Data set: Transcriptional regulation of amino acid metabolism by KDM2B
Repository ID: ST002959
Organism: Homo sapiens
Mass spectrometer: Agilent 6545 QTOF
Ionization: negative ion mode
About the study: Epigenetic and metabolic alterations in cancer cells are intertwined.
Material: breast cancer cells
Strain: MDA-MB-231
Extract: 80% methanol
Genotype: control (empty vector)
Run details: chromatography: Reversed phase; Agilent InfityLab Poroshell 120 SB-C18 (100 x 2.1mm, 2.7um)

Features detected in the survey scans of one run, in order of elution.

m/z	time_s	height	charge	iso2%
163.0387	851	7.0e4	-	-
470.1244	851	5.5e4	-	-
293.0456	851	3.9e4	-	-
424.1187	852	2.7e5	1	-
551.0329	852	1.8e5	-	-
527.0143	852	9.4e4	-	-
545.0418	852	8.6e4	-	-
539.0335	852	8.0e4	-	-
263.1649	852	6.8e4	-	-
647.0143	852	6.7e4	-	-
360.9910	852	5.8e4	-	-
160.9755	852	5.8e4	-	-
657.0600	852	5.2e4	-	-
269.0054	852	3.9e4	-	-
599.0355	852	6.5e4	-	-
653.0465	852	4.3e4	-	-
583.0412	853	1.5e5	-	-
457.0106	853	8.9e4	-	-
384.9917	853	6.7e4	-	-
569.0239	853	2.0e5	1	-
541.0301	853	8.6e4	-	-
593.0454	853	8.5e4	1	-
375.0066	853	7.6e4	-	-
539.0152	853	7.1e4	-	-
228.9898	853	4.4e4	-	-
329.1969	853	3.8e4	-	-
587.0140	854	1.5e5	-	-
531.0277	854	1.2e5	-	-
549.0177	854	1.2e5	-	-
285.2070	854	8.8e4	1	-
525.0175	854	8.3e4	-	-
567.0076	854	8.2e4	-	-
333.0380	854	5.6e4	-	-
161.0444	854	5.6e4	-	-
623.0349	854	4.4e4	-	-
331.2488	854	3.8e4	-	-
117.0179	854	2.1e5	-	-
451.0024	854	1.1e5	-	-
428.9985	854	6.9e4	-	-
376.9851	854	4.9e4	-	-
284.9999	854	4.8e4	-	-
324.9908	854	4.2e4	-	-
641.0447	854	4.1e4	-	-
488.9987	855	8.6e4	-	-
557.0245	855	8.0e4	-	-
394.9950	855	6.3e4	-	-
267.1154	855	4.1e4	-	-
297.1166	855	2.2e5	1	-
511.0207	855	9.1e4	-	-
286.9962	855	4.3e4	-	-
559.0220	856	8.8e4	-	-
300.9916	856	5.5e4	-	-
459.2026	856	4.4e4	-	-
314.9884	856	4.2e4	-	-
301.1664	856	4.1e4	-	-
287.2232	856	1.1e5	1	-
529.0312	856	1.0e5	-	-
222.0250	856	3.9e4	-	-
418.9953	857	8.2e4	-	-
595.0418	857	7.6e4	-	-
396.9917	857	6.1e4	-	-
385.0109	857	5.7e4	-	-
371.0146	857	5.4e4	-	-
555.0073	858	1.5e5	-	-
553.0125	858	8.1e4	-	-
453.2868	859	1.5e5	1	-
605.0042	859	9.4e4	-	-
361.0099	859	5.2e4	-	-
635.0143	859	5.0e4	-	-
327.1641	859	1.5e5	-	-
339.1632	859	1.3e5	1	-
392.9978	859	7.3e4	-	-
201.1491	860	2.3e5	1	-
565.0497	861	1.3e5	-	-
449.0051	861	8.3e4	-	-
259.1917	861	5.4e4	-	-
325.0090	861	4.4e4	-	-
227.1647	861	7.0e4	-	-
523.0009	862	1.5e5	-	-
563.0331	862	1.1e5	-	-
581.0236	862	9.6e4	-	-
395.2443	862	9.5e4	1	-
545.0418	862	8.7e4	-	-
535.0219	862	8.1e4	-	-
419.0134	862	7.9e4	-	-
575.0541	862	7.0e4	-	-
609.0195	862	6.6e4	-	-
164.9263	862	4.0e4	-	-
601.0302	863	1.7e5	1	-
577.0121	863	7.9e4	-	-
647.0557	863	7.3e4	-	-
389.0050	863	7.1e4	-	-
591.0279	863	6.6e4	1	-
377.0041	863	5.0e4	-	-
629.0254	863	9.3e4	-	-
385.0107	863	5.7e4	-	-
173.1173	864	1.6e5	-	-
689.0253	864	4.2e4	-	-
372.9907	864	1.1e5	-	-
475.0208	864	8.4e4	-	-
643.0422	864	7.7e4	-	-
599.0153	864	7.4e4	-	-
357.2283	864	6.1e4	-	-
621.0387	864	4.9e4	-	-
597.0180	865	1.1e5	-	-
432.9914	865	7.1e4	-	-
283.1916	865	6.5e4	1	-
360.9910	865	5.3e4	-	-
160.9755	865	4.8e4	-	-
348.0601	865	4.0e4	-	-
571.0408	866	6.0e4	1	-
709.0310	866	4.3e4	-	-
575.0156	866	6.4e4	-	-
395.0131	866	5.9e4	-	-
607.0604	866	5.7e4	-	-
641.0259	866	4.3e4	-	-
331.2489	866	4.2e4	-	-
667.0216	866	3.9e4	-	-
453.2868	867	2.7e5	1	-
390.2398	867	1.2e5	-	-
647.0139	867	7.3e4	-	-
375.0065	867	4.4e4	-	-
645.0395	867	4.3e4	-	-
164.8350	867	4.3e4	-	-
639.0288	867	3.9e4	-	-
285.2070	867	1.3e5	1	-
301.1218	867	7.3e4	-	-
589.0318	867	7.1e4	-	-
291.1602	867	6.5e4	-	-
625.0532	867	5.8e4	-	-
447.1347	868	1.2e5	1	-
229.1808	868	8.6e4	-	-
349.0565	868	7.2e4	-	-
241.1445	868	5.9e4	-	-
287.0396	868	5.1e4	-	-
405.0171	868	1.0e5	1	-
433.0108	868	7.4e4	-	-
613.0316	868	6.6e4	-	-
627.0488	868	4.5e4	-	-
671.0350	868	4.3e4	-	-
242.9433	868	3.9e4	-	-
249.1496	869	7.6e4	-	-
545.0056	869	6.5e4	-	-
571.0014	869	5.8e4	-	-
213.1494	869	4.4e4	-	-
577.0309	870	6.1e4	-	-
293.1398	871	7.3e4	-	-
351.1817	871	8.7e4	1	-
464.9989	871	8.2e4	-	-
475.0208	871	6.9e4	-	-
289.0870	872	2.1e5	-	-
329.1969	872	8.0e4	-	-
407.0784	873	1.7e5	1	-
665.0438	873	7.9e4	-	-
376.9852	873	5.0e4	-	-
361.0106	873	5.0e4	-	-
279.0535	873	1.1e5	-	-
301.0122	873	4.2e4	-	-
229.1440	874	4.5e4	-	-
238.0717	874	4.4e4	-	-
161.0444	874	4.3e4	-	-
455.0971	875	2.6e5	1	-
417.0596	875	2.4e5	1	-
454.1001	875	1.5e5	-	-
615.0483	875	1.1e5	-	-
540.9915	875	7.7e4	-	-
509.0051	875	7.4e4	-	-
371.0538	875	6.3e4	-	-
575.0154	875	5.8e4	-	-
394.2962	875	5.0e4	-	-
301.2023	875	1.4e5	1	-
411.0900	875	1.3e5	1	-
572.9998	875	8.7e4	-	-
661.0327	875	8.1e4	1	-
481.0110	875	7.6e4	-	-
431.0135	875	7.0e4	-	-
543.0262	875	6.2e4	-	-
603.0076	875	6.0e4	-	-
617.0262	875	5.8e4	-	-
623.0353	875	4.9e4	-	-
451.0024	876	8.5e4	-	-
539.0153	876	6.6e4	-	-
679.0212	876	6.2e4	-	-
470.9891	876	6.1e4	-	-
428.9984	876	5.8e4	-	-
458.9904	876	5.3e4	-	-
529.0110	876	9.7e4	-	-
255.1964	876	6.0e4	-	-
267.0102	876	3.9e4	-	-
464.3029	877	9.3e4	1	-
711.0275	877	5.7e4	-	-
374.9888	877	4.3e4	-	-
282.9815	878	5.6e4	-	-
627.0491	878	5.2e4	-	-
286.9967	878	4.3e4	-	-
365.0240	878	4.2e4	-	-
164.9263	878	3.8e4	-	-
455.0147	879	1.1e5	1	-
533.0060	879	8.9e4	-	-
501.0000	879	7.9e4	-	-
315.1818	879	7.0e4	-	-
333.0384	879	6.5e4	-	-
633.0373	879	1.1e5	-	-
465.0179	879	8.5e4	-	-
471.0079	879	6.6e4	-	-
571.0405	879	5.8e4	-	-
419.0323	879	5.1e4	-	-
396.9913	879	4.5e4	-	-
371.0143	879	3.9e4	-	-
497.0058	880	7.9e4	-	-
439.1193	880	5.7e4	-	-
384.9920	880	4.8e4	-	-
437.0231	880	8.8e4	-	-
567.0077	880	8.8e4	-	-
673.0312	880	4.4e4	-	-
238.0370	881	3.9e4	-	-
423.2400	882	5.2e4	1	-
341.1791	883	1.7e5	1	-
173.0269	883	1.5e5	-	-
313.2391	883	1.1e5	1	-
353.1360	883	7.0e4	-	-
397.1087	883	5.5e4	1	-
160.9755	883	5.4e4	-	-
725.0443	883	4.6e4	-	-
464.9989	884	5.4e4	-	-
689.0251	884	4.0e4	-	-
447.0087	885	6.1e4	-	-
645.0388	885	5.4e4	-	-
669.0167	886	7.7e4	-	-
509.0051	886	6.6e4	-	-
463.0212	886	5.3e4	-	-
339.2002	886	4.8e4	-	-
619.0210	886	1.3e5	1	-
561.0173	886	7.9e4	-	-
577.0123	886	6.8e4	-	-
335.0727	886	6.6e4	-	-
411.0073	886	5.4e4	-	-
458.9904	886	4.9e4	-	-
623.0355	886	4.4e4	-	-
164.9263	886	3.8e4	-	-
571.0214	887	5.3e4	-	-
370.9951	887	3.9e4	-	-
693.0389	888	6.9e4	-	-
503.0146	888	6.8e4	-	-
675.0498	888	6.2e4	-	-
476.9983	888	6.1e4	-	-
631.0216	888	5.6e4	-	-
593.0258	888	5.5e4	-	-
639.0282	888	4.8e4	-	-
283.1915	888	1.3e5	1	-
513.0181	888	9.5e4	-	-
647.0132	888	6.7e4	-	-
351.0089	888	6.5e4	-	-
543.0265	888	6.3e4	-	-
287.2233	889	1.0e5	-	-
553.0310	889	6.1e4	-	-
329.1970	889	6.0e4	-	-
415.0203	889	5.1e4	-	-
429.0166	889	4.6e4	-	-
357.2285	889	2.5e5	1	-
651.0286	889	1.0e5	-	-
535.0020	889	7.5e4	-	-
471.0080	889	6.0e4	-	-
707.0547	889	4.4e4	-	-
653.0463	889	4.0e4	-	-
285.2070	890	1.1e5	1	-
507.0072	890	6.6e4	-	-
775.0400	890	4.5e4	-	-
649.0112	890	4.1e4	-	-
287.1217	890	2.3e5	-	-
201.1491	890	4.9e4	-	-
607.0208	892	6.8e4	-	-
461.0045	892	5.7e4	-	-
431.0150	892	5.4e4	-	-
489.0171	892	5.4e4	-	-
561.0173	892	7.0e4	-	-
343.2130	892	6.3e4	-	-
185.0060	893	4.4e4	-	-
497.0245	893	6.2e4	-	-
647.0558	893	6.2e4	-	-
691.0207	893	4.2e4	-	-
511.1406	893	4.0e4	-	-
102.9554	894	9.2e4	-	-
545.0056	894	5.7e4	-	-
463.0216	894	4.5e4	-	-
533.0053	895	6.5e4	-	-
637.0118	895	9.1e4	-	-
543.0082	895	5.7e4	-	-
595.0219	895	5.4e4	-	-
415.0021	895	4.4e4	-	-
715.0412	896	6.6e4	1	-
561.0362	896	6.7e4	-	-
547.0023	896	6.0e4	-	-
445.0108	896	4.5e4	-	-
393.0978	897	1.0e5	1	-
477.0176	897	5.1e4	-	-
395.0136	897	3.9e4	-	-
683.0331	897	8.5e4	-	-
729.0178	897	4.5e4	-	-
315.2541	897	4.2e4	-	-
464.9991	898	6.7e4	-	-
194.0295	898	6.5e4	-	-
419.0324	898	5.0e4	-	-
403.0212	898	4.2e4	-	-
333.0788	898	1.2e5	-	-
697.0497	898	6.9e4	-	-
497.0059	898	6.1e4	-	-
557.0247	898	5.3e4	-	-
377.2575	898	4.3e4	-	-
206.0498	899	1.1e5	-	-
529.0110	899	6.9e4	-	-
547.0205	899	6.9e4	1	-
249.1528	899	6.4e4	-	-
591.0270	899	5.0e4	-	-
384.9926	899	4.2e4	-	-
625.0088	899	4.0e4	-	-
681.0168	899	3.9e4	-	-
475.0012	899	6.0e4	-	-
499.0026	899	5.4e4	-	-
285.1260	900	2.3e5	1	-
467.0146	900	5.6e4	-	-
418.9963	900	4.8e4	-	-
541.0122	900	4.7e4	-	-
437.0229	901	7.2e4	-	-
466.9954	901	5.5e4	-	-
343.1586	901	5.0e4	-	-
649.0326	901	3.9e4	-	-
103.0230	902	8.4e4	-	-
765.0359	902	4.9e4	-	-
353.1800	902	4.9e4	-	-
617.0036	902	4.3e4	-	-
311.2233	903	8.5e4	1	-
469.0100	903	5.5e4	-	-
557.0056	903	4.8e4	-	-
341.1790	904	1.0e5	1	-
503.0147	904	5.5e4	-	-
497.0245	904	5.4e4	1	-
447.0088	904	4.6e4	-	-
287.2233	904	7.8e4	1	-
565.0119	904	6.1e4	-	-
241.1810	904	4.5e4	-	-
434.9900	904	4.3e4	-	-
403.0020	904	3.8e4	-	-
495.0269	905	5.1e4	-	-
617.0253	905	4.5e4	-	-
415.0022	905	4.2e4	-	-
184.9832	906	4.2e4	-	-
315.2541	906	9.4e4	-	-
345.1688	906	9.1e4	-	-
481.0114	906	6.0e4	-	-
559.0218	906	5.6e4	-	-
589.0115	906	4.9e4	-	-
311.1322	907	1.2e5	1	-
475.0208	907	4.1e4	-	-
285.2070	908	1.3e5	1	-
215.1648	908	3.1e5	1	-
483.1086	908	8.4e4	1	-
697.0485	908	5.9e4	-	-
351.1850	908	5.5e4	-	-
641.0253	908	4.0e4	-	-
343.2129	909	2.4e5	1	-
243.1963	910	1.9e5	1	-
349.0561	910	6.3e4	-	-
531.0279	910	5.7e4	-	-
540.9929	910	5.2e4	-	-
543.0078	910	4.7e4	-	-
729.0556	910	4.4e4	-	-
565.0486	910	5.2e4	-	-
541.0119	910	5.0e4	-	-
475.0011	910	4.7e4	-	-
589.0316	910	4.7e4	-	-
793.0302	910	4.2e4	-	-
615.0075	911	6.1e4	-	-
478.9960	911	5.0e4	-	-
654.9997	911	4.9e4	-	-
495.0078	911	4.4e4	-	-
545.0053	911	4.3e4	-	-
461.0795	912	2.7e5	1	29
493.0910	912	2.5e5	1	-
447.0854	912	2.3e5	1	-
539.1133	912	8.5e4	1	-
701.0221	912	7.3e4	-	-
538.1173	912	6.6e4	-	-
381.1069	912	6.5e4	-	-
733.0295	912	6.2e4	-	-
469.1105	912	6.2e4	-	-
525.0315	912	6.1e4	1	-
851.2116	912	5.5e4	-	-
553.1295	912	5.4e4	-	-
638.1576	912	4.5e4	2	-
435.0079	912	4.3e4	-	-
552.1342	912	4.1e4	-	-
761.0250	912	3.9e4	-	-
483.0080	912	6.0e4	-	-
563.0138	912	4.6e4	-	-
649.0326	912	4.3e4	-	-
677.0443	912	4.0e4	-	-
467.0146	913	4.9e4	-	-
498.2906	913	2.1e5	1	-
591.0283	913	5.3e4	-	-
